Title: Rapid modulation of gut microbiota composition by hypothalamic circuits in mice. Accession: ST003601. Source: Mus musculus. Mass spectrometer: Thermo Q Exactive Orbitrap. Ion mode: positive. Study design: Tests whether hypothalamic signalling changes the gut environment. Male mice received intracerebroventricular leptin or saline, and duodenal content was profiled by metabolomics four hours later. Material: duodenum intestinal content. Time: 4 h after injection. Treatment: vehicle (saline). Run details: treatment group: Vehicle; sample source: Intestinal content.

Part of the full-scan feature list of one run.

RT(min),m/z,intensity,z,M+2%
9.96,168.077,1.7e5,-,-
10.01,237.180,7.9e5,-,-
10.01,176.139,7.7e5,-,-
10.01,156.042,7.3e5,-,-
10.07,231.145,1.3e6,-,-
10.07,253.118,7.1e5,-,-
10.07,73.088,3.3e5,-,-
10.07,83.080,2.8e5,-,-
10.07,304.132,2.3e5,-,-
10.07,192.102,2.2e5,-,-
10.07,92.002,1.7e5,-,-
10.12,333.176,1.9e6,-,-
10.12,118.100,1.0e6,-,-
10.12,118.103,8.3e5,-,-
10.12,233.150,4.6e5,-,-
10.12,113.071,2.7e5,-,-
10.12,226.118,1.6e5,-,-
10.12,96.057,1.2e5,-,-
10.12,502.498,1.2e5,-,-
10.17,177.134,1.1e6,-,-
10.17,117.068,1.0e6,-,-
10.17,116.104,6.3e5,-,-
10.23,245.161,1.7e6,-,-
10.23,75.076,1.7e6,-,-
10.23,60.056,7.4e5,-,-
10.23,157.097,2.7e5,-,-
10.23,320.181,2.4e5,-,-
10.23,212.095,1.3e5,-,-
10.23,387.223,1.3e5,-,-
10.23,198.058,8.7e4,-,-
10.23,372.310,8.5e4,-,-
10.23,68.050,7.1e4,-,-
10.28,246.144,1.0e6,-,-
10.28,122.027,1.0e6,-,-
10.28,175.108,9.2e5,-,-
10.28,105.042,8.4e5,-,-
10.28,115.087,5.3e5,-,-
10.28,132.066,3.4e5,-,-
10.28,361.208,2.3e5,-,-
10.28,117.102,1.8e5,-,-
10.28,147.077,1.4e5,-,-
10.28,347.192,1.4e5,-,-
10.28,173.092,1.3e5,-,-
10.28,128.082,1.2e5,-,-
10.28,145.134,1.2e5,-,-
10.28,357.355,1.2e5,-,-
10.28,93.045,1.0e5,-,-
10.28,209.092,8.9e4,-,-
10.28,760.577,8.9e4,-,-
10.28,89.071,7.4e4,-,-
10.28,81.064,7.3e4,-,-
10.28,300.201,7.2e4,-,-
10.28,210.112,6.6e4,-,-
10.33,86.096,1.8e6,-,-
10.33,62.060,9.7e5,-,-
10.33,128.071,8.7e5,-,-
10.33,136.062,8.0e5,-,-
10.33,79.029,7.6e5,-,-
10.33,94.053,6.2e5,-,-
10.33,387.260,4.0e5,-,-
10.33,116.107,3.8e5,-,-
10.33,257.161,2.4e5,-,-
10.33,171.149,2.2e5,-,-
10.33,782.568,1.9e5,-,-
10.33,329.324,1.8e5,-,-
10.33,104.042,1.5e5,-,-
10.33,125.071,1.4e5,-,-
10.33,440.337,1.2e5,-,-
10.33,373.208,1.2e5,-,-
10.33,136.043,1.1e5,-,-
10.33,131.090,1.0e5,-,-
10.33,215.139,8.6e4,-,-
10.33,377.324,7.9e4,-,-
10.33,169.097,7.1e4,-,-
10.39,309.138,5.8e5,-,-
10.39,123.097,3.3e5,-,-
10.39,132.106,3.1e5,-,-
10.39,88.112,2.9e5,-,-
10.39,126.055,1.9e5,-,-
10.39,204.134,1.8e5,-,-
10.39,132.061,1.7e5,-,-
10.39,121.064,1.5e5,-,-
10.39,201.123,1.5e5,-,-
10.39,130.050,1.3e5,-,-
10.39,521.513,1.1e5,-,-
10.39,129.102,1.1e5,-,-
10.39,139.050,1.0e5,-,-
10.39,152.082,7.5e4,-,-
10.39,161.092,7.4e4,-,-
10.39,106.069,6.8e4,-,-
10.44,74.096,1.7e6,-,-
10.44,105.042,1.2e6,-,-
10.44,106.086,7.1e5,-,-
10.44,187.108,6.5e5,-,-
10.44,205.101,5.1e5,-,-
10.44,88.076,5.0e5,-,-
10.44,357.249,3.1e5,-,-
10.44,458.297,2.7e5,-,-
10.44,428.286,2.3e5,-,-
10.44,194.117,1.5e5,-,-
10.44,142.123,1.4e5,-,-
10.44,302.170,7.7e4,-,-
10.49,178.086,9.9e5,-,-
10.49,67.042,6.9e5,-,-
10.49,127.050,5.5e5,-,-
10.49,132.097,5.5e5,-,-
10.49,290.171,4.7e5,-,-
10.49,92.110,4.1e5,-,-
10.49,132.142,2.1e5,-,-
10.49,276.155,2.0e5,-,-
10.49,126.066,1.3e5,-,-
10.55,64.016,1.9e6,-,-
10.55,162.089,9.0e5,-,-
10.55,84.081,7.9e5,-,-
10.55,138.116,5.8e5,-,-
10.55,100.111,3.1e5,-,-
10.55,133.099,2.7e5,-,-
10.55,432.246,2.0e5,-,-
10.60,323.217,1.3e6,-,-
10.60,132.097,6.0e5,-,-
10.60,144.066,5.8e5,-,-
10.60,260.160,4.6e5,-,-
10.60,85.028,3.9e5,-,-
10.60,211.144,2.7e5,-,-
10.60,120.056,2.6e5,-,-
10.60,129.105,2.1e5,-,-
10.60,155.082,2.0e5,-,-
10.60,108.058,1.5e5,-,-
10.60,131.162,1.3e5,-,-
10.60,73.088,1.3e5,-,-
10.60,104.053,1.1e5,-,-
10.60,110.055,1.0e5,-,-
10.65,92.002,2.0e5,-,-
10.65,82.053,1.9e5,-,-
10.65,154.086,1.9e5,-,-
10.65,142.086,1.6e5,-,-
10.65,155.118,1.6e5,-,-
10.65,92.037,9.0e4,-,-
10.65,97.076,8.7e4,-,-
10.75,63.057,6.1e5,-,-
10.75,102.091,5.0e5,-,-
10.75,117.066,4.9e5,-,-
10.75,103.087,3.8e5,-,-
10.75,140.995,3.0e5,-,-
10.75,80.009,2.2e5,-,-
10.75,130.123,1.5e5,-,-
10.81,132.066,1.6e6,-,-
10.81,80.987,9.1e5,-,-
10.81,176.128,7.5e5,-,-
10.81,187.108,7.5e5,-,-
10.81,156.042,4.8e5,-,-
10.81,190.912,2.0e5,-,-
10.81,106.951,1.6e5,-,-
10.81,152.070,1.2e5,-,-
10.81,233.078,1.1e5,-,-
10.86,79.992,1.4e6,-,-
10.86,458.770,1.3e6,-,-
10.86,542.731,6.8e5,-,-
10.86,79.970,6.6e5,-,-
10.86,79.993,4.8e5,-,-
10.86,79.994,4.8e5,-,-
10.86,189.017,2.5e5,-,-
10.86,425.338,6.8e4,-,-
10.91,79.995,1.9e5,-,-
10.91,79.998,6.9e4,-,-
10.97,165.973,1.3e6,-,-
10.97,121.016,3.6e5,-,-
10.97,157.097,3.2e5,-,-
10.97,413.203,1.8e5,-,-
10.97,117.068,1.7e5,-,-
10.97,118.083,1.6e5,-,-
10.97,172.133,1.6e5,-,-
10.97,156.102,1.3e5,-,-
10.97,87.100,1.2e5,-,-
10.97,521.512,9.5e4,-,-
10.97,106.052,8.8e4,-,-
10.97,173.129,8.5e4,-,-
10.97,195.088,8.0e4,-,-
11.02,150.076,9.1e5,-,-
11.02,141.066,8.3e5,-,-
11.02,148.004,8.3e5,-,-
11.02,146.165,3.4e5,-,-
11.02,185.960,3.0e5,-,-
11.02,114.055,2.0e5,-,-
11.02,116.075,1.6e5,-,-
11.02,206.117,1.4e5,-,-
11.02,118.075,1.4e5,-,-
11.02,131.118,1.4e5,-,-
11.02,143.081,1.2e5,-,-
11.02,144.081,1.2e5,-,-
11.02,440.336,1.1e5,-,-
11.02,310.176,1.0e5,-,-
11.02,89.071,8.1e4,-,-
11.02,96.057,6.0e4,-,-
11.07,162.076,1.1e6,-,-
11.07,215.070,8.8e5,-,-
11.07,152.022,7.5e5,-,-
11.07,133.069,2.9e5,-,-
11.07,204.134,1.2e5,-,-
11.13,90.078,1.6e6,-,-
11.13,72.081,1.4e6,-,-
11.13,215.139,1.4e6,-,-
11.13,102.055,1.4e6,-,-
11.13,74.096,1.2e6,-,-
11.13,90.031,9.8e5,-,-
11.13,688.156,5.7e5,-,-
11.13,148.097,5.4e5,-,-
11.13,117.066,3.7e5,-,-
11.13,203.139,3.1e5,-,-
11.13,786.599,2.2e5,-,-
11.13,347.192,1.8e5,-,-
11.13,147.076,1.6e5,-,-
11.13,125.071,1.5e5,-,-
11.18,64.016,1.9e6,-,-
11.18,74.060,1.5e6,-,-
11.18,758.569,4.2e5,1,-
11.18,107.065,1.9e5,-,-
11.18,782.567,1.8e5,-,-
11.18,243.170,1.4e5,-,-
11.23,90.051,1.7e6,-,-
11.23,90.050,8.7e5,-,-
11.23,90.049,3.8e5,-,-
11.23,258.064,3.1e5,-,-
11.23,106.051,1.5e5,-,-
11.23,130.109,1.3e5,-,-
11.23,183.084,1.3e5,-,-
11.23,92.037,1.2e5,-,-
11.23,80.037,6.9e4,-,-
11.28,87.079,1.2e6,-,-
11.28,90.032,1.2e6,-,-
11.28,285.128,5.3e5,-,-
11.28,65.785,5.2e5,-,-
11.28,115.050,4.9e5,-,-
11.28,416.197,4.5e5,-,-
11.28,141.102,2.8e5,-,-
11.28,101.060,2.5e5,-,-
11.28,81.064,1.1e5,-,-
11.34,121.065,4.4e5,-,-
11.34,111.092,3.9e5,-,-
11.34,175.107,3.9e5,-,-
11.34,245.135,3.7e5,-,-
11.34,123.097,3.5e5,-,-
11.34,116.107,3.2e5,-,-
11.34,158.118,2.8e5,-,-
11.34,158.068,2.0e5,-,-
11.34,68.050,9.0e4,-,-
11.39,90.078,1.1e6,-,-
11.39,70.065,8.8e5,-,-
11.39,188.128,8.2e5,-,-
11.39,152.054,5.2e5,-,-
11.39,134.106,3.7e5,-,-
11.39,86.060,3.2e5,-,-
11.39,124.059,1.8e5,-,-
11.44,74.096,1.5e6,-,-
11.44,133.032,7.6e5,-,-
11.44,182.985,4.4e5,-,-
11.44,132.098,4.1e5,-,-
11.44,129.105,3.3e5,-,-
11.44,114.062,2.8e5,-,-
11.44,160.097,1.9e5,-,-
11.44,126.055,1.7e5,-,-
11.44,155.069,1.5e5,-,-
11.50,173.092,1.4e6,-,-
11.50,114.062,3.2e5,-,-
11.50,96.057,9.1e4,-,-
11.50,133.069,8.7e4,-,-
11.55,122.071,1.3e6,-,-
11.55,194.102,1.1e6,-,-
11.55,83.040,2.1e5,-,-
11.55,152.058,6.2e4,-,-
11.60,214.006,1.6e6,-,-
11.60,348.070,9.6e5,-,-
11.60,129.066,6.9e5,-,-
11.60,144.048,4.8e5,-,-
11.60,176.041,1.6e5,-,-
11.66,370.052,7.6e5,-,-
11.66,158.959,6.9e5,-,-
11.66,90.974,5.6e5,-,-
11.66,90.980,4.0e5,-,-
11.66,580.905,3.6e5,-,-
11.66,131.999,2.3e5,-,-
11.66,90.953,2.3e5,-,-
11.66,156.964,1.5e5,-,-
11.66,226.861,1.2e5,-,-
11.66,164.029,1.1e5,-,-
11.66,148.935,8.0e4,-,-
11.66,92.002,7.6e4,-,-
11.66,178.993,6.2e4,-,-
11.66,106.950,6.1e4,-,-
11.71,702.864,1.8e6,-,-
11.71,199.991,1.4e6,-,-
11.71,240.967,1.3e6,-,-
11.71,770.851,1.3e6,-,-
11.71,64.018,1.1e6,-,-
11.71,106.039,1.0e6,-,-
11.71,308.954,9.8e5,-,-
11.71,838.838,9.3e5,-,-
11.71,64.014,8.5e5,-,-
11.71,376.942,8.1e5,-,-
11.71,444.929,7.7e5,-,-
11.71,65.013,7.0e5,-,-
11.71,512.917,5.9e5,-,-
11.71,90.974,4.9e5,-,-
11.71,64.018,4.5e5,-,-
11.71,64.003,3.8e5,-,-
11.71,146.019,2.7e5,-,-
11.71,269.993,2.7e5,-,-
11.71,82.026,2.3e5,-,-
11.71,135.003,2.1e5,-,-
11.71,90.973,2.1e5,-,-
11.71,91.000,2.0e5,-,-
11.71,204.036,1.7e5,-,-
11.71,217.105,1.4e5,-,-
11.71,137.051,1.1e5,-,-
11.71,187.059,1.0e5,-,-
11.71,270.977,9.9e4,-,-
11.71,122.058,7.7e4,-,-
11.76,230.096,1.9e6,-,-
11.76,105.047,5.6e5,-,-
11.76,176.066,1.4e5,-,-
11.76,114.100,1.2e5,-,-
11.76,242.925,1.1e5,-,-
11.76,175.954,9.9e4,-,-
11.76,243.942,8.9e4,-,-
11.76,166.097,7.2e4,-,-
11.82,347.025,2.8e5,-,-
11.82,342.070,1.6e5,-,-
11.82,105.074,1.3e5,-,-
11.82,278.259,8.5e4,-,-
11.87,130.050,1.7e6,-,-
11.87,255.978,1.4e6,-,-
11.87,325.043,2.2e5,-,-
11.87,171.076,1.1e5,-,-
11.87,114.073,7.3e4,-,-
11.92,117.066,9.7e5,-,-
11.92,78.044,1.9e5,-,-
11.92,140.068,1.3e5,-,-
11.92,209.946,9.7e4,-,-
11.92,142.117,8.2e4,-,-
11.92,239.014,6.2e4,-,-
11.92,409.314,4.8e4,-,-
11.92,634.539,4.6e4,-,-
11.98,79.043,1.3e6,-,-
11.98,77.043,8.8e5,-,-
11.98,191.103,4.2e5,-,-
11.98,90.052,3.3e5,-,-
11.98,146.165,2.0e5,-,-
11.98,175.107,1.9e5,-,-
11.98,83.081,1.8e5,-,-
11.98,173.078,1.5e5,-,-
12.03,61.040,1.2e6,-,-
12.03,121.065,9.7e5,-,-
12.03,150.014,8.4e5,-,-
12.03,111.044,7.0e5,-,-
12.03,306.093,6.5e5,-,-
12.03,110.057,6.5e5,-,-
12.03,134.081,6.4e5,-,-
12.03,177.025,5.4e5,-,-
12.03,138.116,5.2e5,-,-
12.03,114.062,5.0e5,-,-
12.03,116.107,4.6e5,-,-
12.03,77.091,3.2e5,-,-
12.03,131.118,3.0e5,-,-
12.03,89.071,2.9e5,-,-
12.03,63.064,2.9e5,-,-
12.03,75.055,2.7e5,-,-
12.03,105.070,2.5e5,-,-
12.03,92.110,2.3e5,-,-
12.03,112.087,2.3e5,-,-
12.03,123.097,2.0e5,-,-
12.03,217.155,1.9e5,-,-
12.03,90.060,1.8e5,-,-
12.03,116.067,1.4e5,-,-
12.03,172.133,1.4e5,-,-
12.03,328.075,1.3e5,-,-
12.03,87.055,1.3e5,-,-
12.03,117.102,1.2e5,-,-
12.03,73.076,1.2e5,-,-
12.03,156.138,9.7e4,-,-
12.03,109.076,9.1e4,-,-
12.03,165.102,7.7e4,-,-
12.03,179.118,6.9e4,-,-
12.03,114.128,6.6e4,-,-
12.03,196.097,6.3e4,-,-
12.03,137.071,6.0e4,-,-
12.08,136.062,1.6e6,-,-
12.08,146.081,1.0e6,1,-
12.08,132.106,4.7e5,-,-
12.08,150.076,4.4e5,-,-
12.08,164.092,2.7e5,-,-
12.08,203.103,2.6e5,-,-
12.08,160.133,2.2e5,-,-
12.08,216.985,2.1e5,-,-
12.08,367.143,2.0e5,-,-
12.08,146.117,1.8e5,-,-
12.08,76.042,1.7e5,-,-
12.08,75.057,1.6e5,-,-
12.08,77.036,1.6e5,-,-
12.08,123.100,1.5e5,-,-
12.08,116.066,1.3e5,-,-
